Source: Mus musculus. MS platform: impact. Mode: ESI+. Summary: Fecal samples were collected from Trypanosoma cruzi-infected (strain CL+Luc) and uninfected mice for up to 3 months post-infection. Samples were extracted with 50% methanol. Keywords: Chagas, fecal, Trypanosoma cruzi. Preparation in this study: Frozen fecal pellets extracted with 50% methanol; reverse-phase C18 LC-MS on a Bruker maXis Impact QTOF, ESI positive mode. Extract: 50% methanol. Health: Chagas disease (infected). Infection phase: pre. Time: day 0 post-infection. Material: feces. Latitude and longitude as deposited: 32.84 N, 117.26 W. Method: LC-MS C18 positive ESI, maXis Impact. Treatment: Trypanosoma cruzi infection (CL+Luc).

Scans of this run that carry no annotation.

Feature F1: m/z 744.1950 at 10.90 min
* 99.084|477
* 117.095|999
* 157.125|506
* 175.136|927
* 389.252|424
* 439.280|401
* 447.295|576
* 449.272|426
* 468.303|530
* 497.323|412
* 505.337|686
* 563.377|510
* 621.418|490
* 623.401|430
* 679.462|570
* 737.502|516
* 739.482|441
* 740.491|470

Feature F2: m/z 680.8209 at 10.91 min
* 117.095|969
* 175.136|662
* 389.252|776
* 409.270|512
* 431.281|619
* 433.278|718
* 438.290|565
* 447.294|999
* 460.302|572
* 491.321|653
* 505.335|834
* 549.361|622
* 563.374|719
* 607.401|561
* 621.419|845
* 665.444|710
* 677.709|901
* 677.959|683

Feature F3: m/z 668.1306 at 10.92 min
* 117.094|78
* 175.136|57
* 351.227|57
* 380.248|94
* 389.251|123
* 409.268|118
* 438.289|149
* 438.789|58
* 447.293|164
* 467.309|127
* 467.812|65
* 496.331|110
* 505.333|133
* 525.352|84
* 563.376|113
* 621.419|136
* 666.449|88
* 668.124|999

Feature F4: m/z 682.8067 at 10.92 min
* 117.095|68
* 389.252|66
* 402.259|83
* 409.270|82
* 431.281|88
* 433.277|82
* 438.288|79
* 447.293|92
* 460.302|79
* 467.310|72
* 489.322|70
* 491.317|67
* 505.334|81
* 607.402|62
* 621.415|75
* 665.442|78
* 679.458|91
* 682.799|999

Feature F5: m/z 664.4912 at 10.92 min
* 117.095|522
* 175.135|375
* 313.199|303
* 351.226|317
* 380.247|479
* 389.252|832
* 409.268|707
* 438.289|644
* 438.790|337
* 447.293|999
* 467.309|692
* 467.811|360
* 496.332|537
* 505.335|872
* 525.352|387
* 563.377|744
* 621.417|853
* 622.422|276

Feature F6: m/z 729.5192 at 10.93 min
* 99.084|483
* 117.095|999
* 175.135|615
* 233.178|519
* 389.252|541
* 405.249|458
* 417.267|488
* 446.286|588
* 447.294|623
* 463.290|491
* 475.307|577
* 504.327|410
* 505.333|750
* 563.376|519
* 621.418|566
* 637.409|424
* 679.459|657
* 695.453|601

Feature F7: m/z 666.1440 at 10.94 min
* 117.094|542
* 175.135|413
* 313.199|264
* 371.241|252
* 380.245|425
* 389.251|715
* 409.267|557
* 409.769|262
* 438.287|624
* 447.292|999
* 467.308|599
* 467.810|284
* 496.329|512
* 505.334|856
* 525.351|359
* 563.374|860
* 621.415|820
* 622.421|272

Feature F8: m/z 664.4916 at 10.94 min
* 117.094|548
* 175.136|415
* 331.210|294
* 351.227|314
* 380.247|477
* 389.251|694
* 409.267|677
* 438.288|780
* 438.790|287
* 447.292|999
* 467.310|657
* 467.812|311
* 496.331|586
* 496.833|284
* 505.334|761
* 525.350|371
* 563.375|761
* 621.417|852

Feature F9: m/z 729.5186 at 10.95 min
* 99.085|527
* 117.095|999
* 157.125|512
* 175.135|779
* 389.250|761
* 405.248|543
* 417.266|597
* 446.286|580
* 447.293|894
* 467.309|562
* 475.306|572
* 504.328|595
* 505.333|798
* 563.376|703
* 621.415|724
* 637.414|561
* 679.458|753
* 695.453|538

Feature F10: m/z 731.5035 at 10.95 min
* 117.094|85
* 175.135|70
* 389.251|64
* 409.268|63
* 417.263|57
* 438.285|61
* 446.288|67
* 447.292|80
* 463.288|50
* 467.308|61
* 475.305|89
* 496.329|52
* 504.330|64
* 505.330|64
* 563.375|68
* 621.418|61
* 679.460|58
* 731.497|999

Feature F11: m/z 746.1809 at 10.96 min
* 117.094|80
* 389.252|61
* 410.259|81
* 439.280|73
* 447.293|84
* 467.307|72
* 468.298|81
* 496.329|60
* 497.320|68
* 505.334|74
* 526.338|71
* 555.359|63
* 563.374|71
* 621.419|61
* 679.457|86
* 737.498|65
* 739.486|66
* 746.172|999

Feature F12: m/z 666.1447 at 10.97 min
* 117.095|536
* 175.135|433
* 331.211|281
* 380.246|464
* 389.251|696
* 409.268|657
* 438.289|652
* 438.791|345
* 447.293|999
* 467.309|568
* 467.813|306
* 496.331|442
* 496.831|272
* 505.334|798
* 525.350|390
* 563.376|888
* 621.417|885
* 622.421|302

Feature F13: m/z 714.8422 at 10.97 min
* 117.094|999
* 157.124|560
* 175.136|836
* 389.252|552
* 395.251|664
* 419.262|554
* 447.290|678
* 453.295|570
* 467.314|543
* 505.334|550
* 511.337|627
* 563.377|655
* 621.417|692
* 651.427|562
* 667.453|650
* 679.457|666
* 709.468|651
* 711.818|613

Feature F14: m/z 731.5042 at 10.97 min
* 117.094|74
* 175.136|61
* 388.244|65
* 389.253|69
* 405.247|52
* 409.269|57
* 438.290|65
* 446.286|78
* 447.292|85
* 467.309|67
* 475.307|69
* 504.326|70
* 505.333|92
* 533.348|54
* 563.374|67
* 621.418|73
* 679.461|66
* 731.498|999

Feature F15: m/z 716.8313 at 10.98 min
* 117.095|98
* 175.135|99
* 419.261|69
* 424.273|91
* 438.290|79
* 447.293|94
* 453.292|82
* 482.314|80
* 505.335|68
* 511.337|69
* 621.420|84
* 679.461|78
* 709.472|73
* 713.981|71
* 714.232|125
* 714.484|127
* 714.732|106
* 716.822|999

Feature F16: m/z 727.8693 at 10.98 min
* 117.095|999
* 175.136|841
* 388.246|561
* 389.252|664
* 417.265|623
* 438.289|536
* 446.285|702
* 447.292|812
* 467.309|502
* 475.305|653
* 504.329|555
* 505.333|759
* 563.375|687
* 621.418|586
* 679.459|539
* 695.454|555
* 725.240|596
* 725.487|848

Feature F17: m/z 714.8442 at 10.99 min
* 99.085|548
* 117.095|999
* 175.136|731
* 389.252|672
* 409.268|614
* 419.262|599
* 424.274|651
* 438.289|644
* 447.293|734
* 453.296|654
* 467.311|550
* 477.304|552
* 505.337|692
* 563.375|817
* 621.420|809
* 651.430|507
* 679.461|763
* 709.471|529

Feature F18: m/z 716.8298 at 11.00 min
* 117.095|70
* 389.252|68
* 409.270|84
* 419.262|65
* 424.275|75
* 438.289|62
* 447.295|92
* 453.295|80
* 482.317|73
* 505.338|62
* 511.337|70
* 563.376|65
* 621.421|69
* 679.463|78
* 709.471|78
* 714.232|97
* 714.481|76
* 716.825|999

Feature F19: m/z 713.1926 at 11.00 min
* 117.095|999
* 175.137|710
* 389.253|613
* 395.253|597
* 419.262|607
* 424.273|819
* 438.289|599
* 447.293|786
* 453.296|719
* 467.313|618
* 477.305|641
* 482.317|648
* 505.335|580
* 593.388|555
* 621.419|589
* 651.429|552
* 679.463|662
* 709.468|632

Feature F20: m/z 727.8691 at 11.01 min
* 117.095|819
* 175.136|642
* 389.250|548
* 409.269|495
* 417.266|597
* 438.294|667
* 446.288|629
* 447.294|726
* 463.290|503
* 475.306|687
* 496.330|486
* 504.328|587
* 505.333|778
* 563.376|679
* 679.459|627
* 724.991|601
* 725.241|739
* 725.490|999

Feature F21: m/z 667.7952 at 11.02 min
* 117.095|58
* 175.137|38
* 380.248|61
* 389.253|81
* 409.270|90
* 409.771|36
* 438.290|88
* 447.295|105
* 467.311|76
* 467.813|42
* 496.331|61
* 496.833|36
* 505.336|84
* 525.353|49
* 563.377|82
* 621.420|96
* 622.424|37
* 667.792|999

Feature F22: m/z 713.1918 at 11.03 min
* 117.095|999
* 175.136|791
* 389.255|576
* 395.251|595
* 409.269|637
* 419.264|626
* 424.272|791
* 438.289|667
* 447.293|756
* 453.297|786
* 467.310|569
* 482.316|768
* 505.336|677
* 511.339|606
* 563.379|593
* 621.417|683
* 679.461|607
* 709.474|752

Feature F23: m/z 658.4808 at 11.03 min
* 117.095|374
* 175.137|261
* 186.127|152
* 380.249|187
* 389.253|311
* 409.271|328
* 438.291|195
* 447.293|296
* 467.308|219
* 496.332|224
* 505.335|407
* 563.378|289
* 621.417|232
* 655.447|808
* 655.699|999
* 655.949|815
* 656.198|438
* 656.446|220

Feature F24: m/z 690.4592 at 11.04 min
* 99.086|57
* 117.095|76
* 667.459|861
* 667.794|999
* 668.127|546
* 668.461|298
* 668.793|116
* 671.195|58
* 671.448|66
* 686.807|367
* 687.140|764
* 687.473|522
* 687.810|252
* 687.968|159
* 688.138|100
* 688.220|195
* 688.473|239
* 688.720|147

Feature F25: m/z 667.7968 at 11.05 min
* 117.095|52
* 175.136|34
* 351.228|38
* 380.249|52
* 389.253|74
* 409.270|78
* 409.771|36
* 438.291|81
* 438.792|40
* 447.294|110
* 467.312|76
* 467.813|35
* 496.332|58
* 505.335|84
* 525.352|45
* 563.376|83
* 621.419|98
* 667.792|999

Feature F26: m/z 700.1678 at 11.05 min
* 117.095|999
* 157.126|520
* 175.135|540
* 375.238|500
* 389.252|509
* 431.279|549
* 433.281|628
* 438.290|558
* 447.295|748
* 460.301|584
* 467.309|594
* 489.321|688
* 505.336|664
* 563.380|617
* 621.420|546
* 665.447|605
* 679.465|636
* 697.142|528

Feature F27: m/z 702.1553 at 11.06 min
* 117.096|106
* 389.253|83
* 402.261|87
* 409.269|100
* 431.282|91
* 433.281|82
* 438.288|86
* 447.293|99
* 460.303|91
* 467.310|107
* 489.324|82
* 491.320|87
* 505.335|87
* 607.403|72
* 621.420|75
* 665.445|82
* 679.461|91
* 702.150|999

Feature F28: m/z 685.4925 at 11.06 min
* 117.095|143
* 175.137|112
* 389.254|106
* 438.290|116
* 447.293|125
* 467.310|114
* 563.377|112
* 621.419|135
* 667.457|285
* 667.792|268
* 668.125|111
* 679.459|112
* 682.133|503
* 682.205|177
* 682.465|999
* 682.803|497
* 683.132|252
* 683.475|131

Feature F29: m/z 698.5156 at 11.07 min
* 117.095|977
* 175.136|883
* 402.262|733
* 409.270|999
* 431.284|980
* 433.278|771
* 438.290|913
* 447.295|886
* 460.301|743
* 467.311|759
* 489.322|730
* 496.334|726
* 505.333|936
* 549.359|705
* 563.377|756
* 607.401|743
* 665.444|898
* 679.459|895

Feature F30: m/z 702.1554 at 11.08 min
* 117.095|79
* 175.136|74
* 389.252|80
* 409.268|76
* 431.281|98
* 433.276|73
* 438.290|103
* 447.291|97
* 460.302|95
* 467.309|73
* 489.322|89
* 505.333|81
* 563.378|72
* 607.406|75
* 621.418|86
* 665.444|83
* 679.461|85
* 702.149|999

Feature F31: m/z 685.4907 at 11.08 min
* 117.095|297
* 175.137|236
* 380.247|228
* 389.251|311
* 409.269|229
* 438.291|294
* 447.294|405
* 467.308|266
* 496.332|254
* 505.333|337
* 563.377|332
* 621.418|359
* 667.457|341
* 679.463|344
* 682.133|624
* 682.206|236
* 682.464|999
* 682.801|509

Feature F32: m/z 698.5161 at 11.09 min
* 117.095|999
* 175.137|723
* 375.237|653
* 389.252|670
* 402.261|724
* 409.269|684
* 431.281|828
* 433.278|789
* 438.289|866
* 447.295|919
* 467.311|655
* 489.323|842
* 491.322|740
* 505.334|765
* 549.360|650
* 563.377|764
* 607.404|676
* 621.419|739

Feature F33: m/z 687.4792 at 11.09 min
* 117.095|128
* 380.248|109
* 389.252|131
* 409.268|148
* 438.289|143
* 447.295|170
* 467.311|141
* 467.813|86
* 496.331|122
* 505.335|134
* 525.351|96
* 563.378|155
* 621.417|137
* 667.458|171
* 667.791|156
* 668.128|100
* 679.461|169
* 687.472|999

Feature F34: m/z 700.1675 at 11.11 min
* 117.095|999
* 175.136|602
* 389.253|554
* 409.268|659
* 431.281|752
* 433.280|709
* 447.294|932
* 460.302|650
* 489.321|606
* 491.317|544
* 505.336|641
* 518.345|538
* 549.362|547
* 563.374|698
* 607.402|551
* 621.417|866
* 665.446|620
* 679.462|730

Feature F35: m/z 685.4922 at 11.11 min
* 117.094|502
* 175.136|508
* 380.247|492
* 389.253|599
* 409.270|596
* 438.289|716
* 438.791|414
* 447.293|870
* 467.310|586
* 496.332|527
* 505.337|845
* 525.353|392
* 563.376|700
* 621.418|744
* 679.459|999
* 682.134|373
* 682.465|794
* 682.797|398

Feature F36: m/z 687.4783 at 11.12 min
* 117.095|83
* 175.136|88
* 380.249|107
* 389.253|146
* 409.269|161
* 438.289|148
* 438.791|78
* 447.293|147
* 467.312|152
* 467.810|71
* 496.334|105
* 505.335|135
* 525.352|86
* 554.372|69
* 563.377|98
* 621.417|127
* 679.460|141
* 687.473|999

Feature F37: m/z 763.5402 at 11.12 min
* 115.080|581
* 117.095|993
* 157.125|766
* 175.136|999
* 233.177|655
* 389.251|537
* 438.287|537
* 439.277|647
* 447.293|562
* 468.301|532
* 497.322|633
* 505.332|523
* 526.348|469
* 555.360|591
* 563.376|613
* 621.422|506
* 737.501|586
* 760.184|546

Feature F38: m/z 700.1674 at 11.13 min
* 117.095|877
* 175.136|776
* 389.253|759
* 409.269|729
* 431.282|763
* 433.279|696
* 438.290|639
* 447.296|999
* 460.301|783
* 489.322|765
* 491.322|746
* 505.335|950
* 549.360|769
* 563.377|793
* 607.403|768
* 621.419|787
* 665.446|784
* 679.460|880

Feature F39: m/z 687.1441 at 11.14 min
* 117.095|62
* 175.136|50
* 380.249|59
* 389.252|69
* 409.270|86
* 438.290|93
* 438.791|49
* 447.293|116
* 467.312|95
* 467.812|49
* 496.331|78
* 505.335|89
* 525.353|55
* 554.374|42
* 563.376|76
* 621.419|85
* 679.462|94
* 687.140|999

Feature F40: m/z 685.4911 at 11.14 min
* 117.095|601
* 157.127|385
* 175.137|538
* 380.249|538
* 389.254|791
* 409.269|759
* 438.290|835
* 447.294|999
* 467.311|717
* 467.815|355
* 496.331|590
* 496.835|401
* 505.335|891
* 525.353|459
* 563.377|868
* 621.419|847
* 679.463|939
* 680.464|343

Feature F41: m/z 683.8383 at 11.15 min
* 117.095|590
* 175.137|442
* 380.249|573
* 389.252|764
* 409.269|795
* 438.290|823
* 438.792|387
* 447.294|999
* 467.312|956
* 467.813|409
* 496.332|694
* 505.335|857
* 525.354|449
* 554.374|400
* 563.377|742
* 621.419|897
* 679.461|910
* 680.464|392

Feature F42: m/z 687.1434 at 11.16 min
* 117.096|61
* 175.137|48
* 380.249|62
* 389.254|87
* 409.271|98
* 438.291|97
* 438.794|47
* 447.294|116
* 467.311|103
* 467.814|51
* 496.333|76
* 496.836|45
* 505.337|87
* 525.354|54
* 563.378|80
* 621.421|85
* 679.463|105
* 687.141|999

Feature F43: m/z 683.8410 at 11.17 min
* 117.095|584
* 175.137|527
* 186.128|403
* 380.248|566
* 389.254|806
* 409.270|832
* 438.291|757
* 438.793|380
* 447.295|999
* 467.312|749
* 496.333|611
* 505.337|835
* 525.352|493
* 554.376|333
* 563.379|699
* 621.420|831
* 679.462|959
* 680.467|368

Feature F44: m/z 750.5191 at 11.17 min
* 117.095|68
* 175.138|49
* 380.246|44
* 389.254|38
* 409.269|38
* 417.268|50
* 438.290|50
* 446.289|50
* 447.295|47
* 467.311|60
* 475.308|58
* 496.335|41
* 504.330|43
* 505.334|46
* 621.420|41
* 695.457|46
* 737.505|48
* 750.516|999

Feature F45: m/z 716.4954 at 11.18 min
* 117.095|64
* 175.137|52
* 389.251|61
* 424.274|52
* 438.288|51
* 447.295|76
* 453.298|65
* 460.304|75
* 467.308|50
* 489.317|51
* 679.461|55
* 696.712|51
* 713.979|170
* 714.234|299
* 714.486|243
* 714.737|145
* 714.986|101
* 716.491|999

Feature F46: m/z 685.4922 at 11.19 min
* 117.095|675
* 175.137|492
* 380.250|546
* 389.254|765
* 409.270|639
* 409.771|325
* 438.290|741
* 438.792|363
* 447.295|955
* 467.312|690
* 467.814|393
* 496.333|658
* 505.336|999
* 525.353|429
* 563.378|873
* 621.420|927
* 679.463|966
* 680.465|406

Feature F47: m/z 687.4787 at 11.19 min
* 117.095|74
* 380.249|97
* 389.254|119
* 409.270|129
* 438.291|136
* 438.793|70
* 447.296|138
* 467.312|131
* 467.814|73
* 496.332|98
* 496.834|63
* 505.336|108
* 525.354|85
* 563.378|97
* 621.420|112
* 679.463|133
* 680.464|63
* 687.475|999

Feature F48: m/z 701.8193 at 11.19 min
* 117.095|57
* 380.249|43
* 389.253|52
* 402.261|45
* 409.270|50
* 431.281|58
* 433.281|51
* 438.290|49
* 447.296|52
* 460.302|59
* 467.310|45
* 489.323|56
* 491.322|43
* 505.336|49
* 563.378|38
* 621.418|51
* 679.462|56
* 701.816|999

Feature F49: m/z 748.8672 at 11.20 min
* 99.086|571
* 117.096|999
* 175.137|724
* 233.177|581
* 417.269|534
* 446.288|566
* 447.294|761
* 467.311|679
* 475.309|830
* 504.333|574
* 505.337|704
* 533.349|535
* 562.373|652
* 563.379|539
* 621.416|731
* 679.462|591
* 695.464|606
* 737.502|865

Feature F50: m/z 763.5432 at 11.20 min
* 99.085|466
* 117.095|999
* 157.127|738
* 175.136|628
* 389.252|615
* 438.289|821
* 447.294|734
* 467.311|480
* 468.302|662
* 496.332|492
* 497.327|531
* 505.341|530
* 526.344|876
* 555.364|585
* 563.382|517
* 621.424|571
* 679.465|725
* 737.507|657

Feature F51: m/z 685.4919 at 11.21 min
* 117.095|580
* 175.136|412
* 380.249|478
* 389.253|736
* 409.270|685
* 438.292|660
* 438.791|354
* 447.295|999
* 467.311|722
* 467.813|338
* 496.332|648
* 505.336|819
* 525.354|391
* 563.379|786
* 621.420|827
* 622.422|300
* 679.462|899
* 680.466|339

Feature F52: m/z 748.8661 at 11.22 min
* 117.094|999
* 157.125|511
* 175.138|632
* 389.252|494
* 409.271|447
* 417.267|475
* 438.292|566
* 446.287|565
* 447.294|771
* 467.314|450
* 475.308|492
* 505.333|500
* 533.347|549
* 563.379|500
* 621.422|601
* 637.415|446
* 679.462|579
* 737.502|583

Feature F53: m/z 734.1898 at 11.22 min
* 117.094|999
* 157.126|723
* 175.137|775
* 389.253|699
* 424.276|751
* 438.290|680
* 447.296|869
* 453.293|859
* 467.310|753
* 482.317|664
* 505.335|634
* 563.379|704
* 621.419|675
* 679.463|688
* 686.806|776
* 687.139|970
* 687.474|757
* 731.165|642

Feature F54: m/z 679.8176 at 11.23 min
* 99.085|274
* 117.095|695
* 157.126|286
* 175.137|579
* 186.128|331
* 233.178|340
* 313.199|349
* 380.248|326
* 389.254|698
* 409.271|583
* 438.289|620
* 447.294|999
* 467.312|596
* 496.331|429
* 505.336|926
* 525.356|348
* 563.379|685
* 621.421|696

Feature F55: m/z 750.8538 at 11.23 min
* 117.096|71
* 175.136|48
* 388.245|50
* 405.248|47
* 417.268|58
* 438.290|59
* 446.287|75
* 447.297|64
* 467.313|61
* 475.311|60
* 504.327|62
* 505.336|67
* 533.351|57
* 562.367|51
* 563.375|61
* 679.464|67
* 737.502|56
* 750.849|999

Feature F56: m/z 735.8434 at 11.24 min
* 117.095|66
* 175.136|56
* 389.252|47
* 395.252|52
* 419.260|53
* 424.274|56
* 438.289|53
* 447.294|74
* 453.294|55
* 467.310|54
* 482.315|59
* 505.337|59
* 511.334|50
* 621.418|56
* 679.460|52
* 687.140|56
* 709.468|54
* 735.836|999

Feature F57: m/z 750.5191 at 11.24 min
* 117.094|51
* 175.136|42
* 388.245|37
* 389.250|46
* 405.246|41
* 417.266|41
* 438.287|40
* 446.290|52
* 447.293|40
* 467.311|40
* 475.307|56
* 496.331|39
* 504.328|55
* 505.335|45
* 621.415|47
* 679.458|56
* 737.507|39
* 750.513|999

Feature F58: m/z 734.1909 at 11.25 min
* 117.095|999
* 157.126|486
* 175.136|595
* 233.177|528
* 395.253|476
* 409.268|577
* 419.263|601
* 424.274|819
* 438.286|548
* 447.295|613
* 482.316|450
* 505.335|693
* 540.360|446
* 563.378|477
* 621.420|446
* 679.462|535
* 686.803|506
* 687.137|725

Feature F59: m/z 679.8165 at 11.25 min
* 108.091|283
* 117.094|699
* 157.124|267
* 175.136|490
* 186.128|274
* 233.178|357
* 313.202|274
* 380.249|433
* 389.253|786
* 409.269|562
* 438.288|607
* 447.293|999
* 467.311|516
* 496.332|505
* 505.334|823
* 525.352|321
* 563.377|805
* 621.420|824

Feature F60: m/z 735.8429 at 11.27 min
* 99.084|38
* 117.094|47
* 175.136|42
* 389.252|47
* 395.252|44
* 409.266|39
* 424.273|52
* 438.288|50
* 447.293|58
* 453.294|60
* 467.310|51
* 482.314|59
* 505.335|39
* 540.356|38
* 679.459|45
* 687.137|41
* 709.469|40
* 735.835|999

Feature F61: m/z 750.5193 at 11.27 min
* 117.095|49
* 175.136|54
* 388.244|32
* 389.252|46
* 417.264|43
* 438.288|32
* 446.285|48
* 447.294|51
* 467.309|48
* 475.309|37
* 504.325|40
* 505.334|39
* 533.346|41
* 563.373|42
* 621.418|46
* 679.460|37
* 737.499|48
* 750.511|999

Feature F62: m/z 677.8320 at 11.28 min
* 117.095|331
* 175.134|194
* 380.248|204
* 389.254|253
* 409.267|279
* 438.287|212
* 447.291|402
* 467.307|234
* 467.810|148
* 496.332|217
* 505.331|244
* 563.374|210
* 621.411|171
* 674.445|442
* 674.698|999
* 674.948|811
* 675.201|476
* 675.447|328

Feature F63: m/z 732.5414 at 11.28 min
* 117.095|998
* 175.135|999
* 389.250|628
* 395.255|649
* 409.268|702
* 424.271|871
* 438.288|951
* 447.291|969
* 453.295|928
* 467.309|650
* 477.302|659
* 482.314|868
* 505.335|748
* 511.334|693
* 621.413|755
* 651.430|695
* 687.134|724
* 709.470|743

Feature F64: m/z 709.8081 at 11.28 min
* 117.095|43
* 438.289|45
* 686.804|999
* 687.137|994
* 687.471|712
* 687.804|411
* 688.139|184
* 688.481|51
* 692.217|61
* 692.463|54
* 706.148|376
* 706.484|584
* 706.818|432
* 707.156|210
* 707.470|86
* 707.720|99
* 707.973|86
* 708.215|64

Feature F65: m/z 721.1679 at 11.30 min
* 117.094|86
* 375.236|46
* 402.258|48
* 409.268|58
* 431.281|63
* 433.276|50
* 438.288|55
* 447.296|45
* 460.303|67
* 467.307|62
* 489.318|69
* 496.333|46
* 505.331|55
* 607.401|47
* 621.415|62
* 665.443|43
* 679.460|67
* 721.159|999

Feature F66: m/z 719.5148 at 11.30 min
* 99.084|618
* 117.094|999
* 233.178|674
* 389.250|863
* 409.265|825
* 431.280|673
* 433.275|771
* 447.290|872
* 460.301|690
* 467.311|750
* 496.329|630
* 505.335|825
* 563.377|713
* 607.402|629
* 621.415|813
* 679.458|842
* 716.489|755
* 717.732|632

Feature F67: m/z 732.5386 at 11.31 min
* 117.095|920
* 175.135|854
* 389.252|698
* 395.250|635
* 424.274|720
* 438.288|693
* 447.290|829
* 453.294|999
* 467.307|771
* 477.302|599
* 482.315|770
* 505.333|600
* 511.336|741
* 540.355|593
* 593.383|576
* 621.417|679
* 679.461|600
* 709.469|638

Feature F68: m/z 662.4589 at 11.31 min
* 175.135|548
* 226.956|641
* 381.235|595
* 410.258|664
* 447.284|425
* 467.311|469
* 475.306|435
* 483.304|572
* 504.324|458
* 505.314|512
* 511.338|487
* 526.347|430
* 533.353|577
* 591.386|430
* 659.201|523
* 659.442|598
* 660.192|999
* 660.434|646

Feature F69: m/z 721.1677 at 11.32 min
* 117.095|71
* 389.253|51
* 402.260|46
* 409.269|43
* 431.283|67
* 433.278|52
* 438.290|61
* 447.293|70
* 460.301|55
* 467.311|63
* 489.320|45
* 491.317|46
* 505.333|44
* 563.379|51
* 621.417|48
* 665.444|46
* 679.459|62
* 721.162|999

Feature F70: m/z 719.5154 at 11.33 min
* 117.095|999
* 175.136|954
* 233.177|548
* 409.268|914
* 431.282|618
* 433.279|679
* 438.290|806
* 447.295|980
* 460.305|861
* 467.311|708
* 489.321|639
* 505.336|680
* 518.345|570
* 549.361|573
* 563.376|636
* 621.419|822
* 665.445|661
* 679.458|759

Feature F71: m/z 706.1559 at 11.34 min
* 389.252|77
* 438.289|95
* 438.793|77
* 447.294|106
* 467.313|99
* 496.329|76
* 505.335|96
* 621.420|98
* 679.461|104
* 686.805|276
* 687.138|249
* 687.475|173
* 687.805|84
* 702.977|140
* 703.226|218
* 703.478|157
* 703.730|90
* 706.151|999

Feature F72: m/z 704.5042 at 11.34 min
* 117.095|243
* 409.267|227
* 438.289|314
* 447.293|317
* 467.310|297
* 496.332|263
* 505.336|302
* 525.351|188
* 563.377|270
* 621.419|240
* 679.458|268
* 686.804|365
* 687.140|373
* 701.480|752
* 701.813|999
* 702.149|705
* 702.481|281
* 702.976|412

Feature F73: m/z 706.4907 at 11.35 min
* 117.096|76
* 380.249|66
* 389.253|89
* 409.268|80
* 438.289|107
* 447.295|96
* 467.311|93
* 496.330|85
* 505.337|76
* 563.379|83
* 621.421|74
* 679.461|70
* 686.804|173
* 687.140|149
* 687.476|98
* 703.227|102
* 703.480|116
* 706.488|999

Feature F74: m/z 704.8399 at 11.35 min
* 117.096|340
* 389.252|385
* 409.269|498
* 438.293|561
* 447.298|539
* 467.312|425
* 496.333|359
* 505.335|465
* 525.352|374
* 563.381|436
* 679.463|390
* 686.806|594
* 687.137|513
* 701.479|713
* 701.815|842
* 702.149|427
* 702.977|635
* 703.231|999
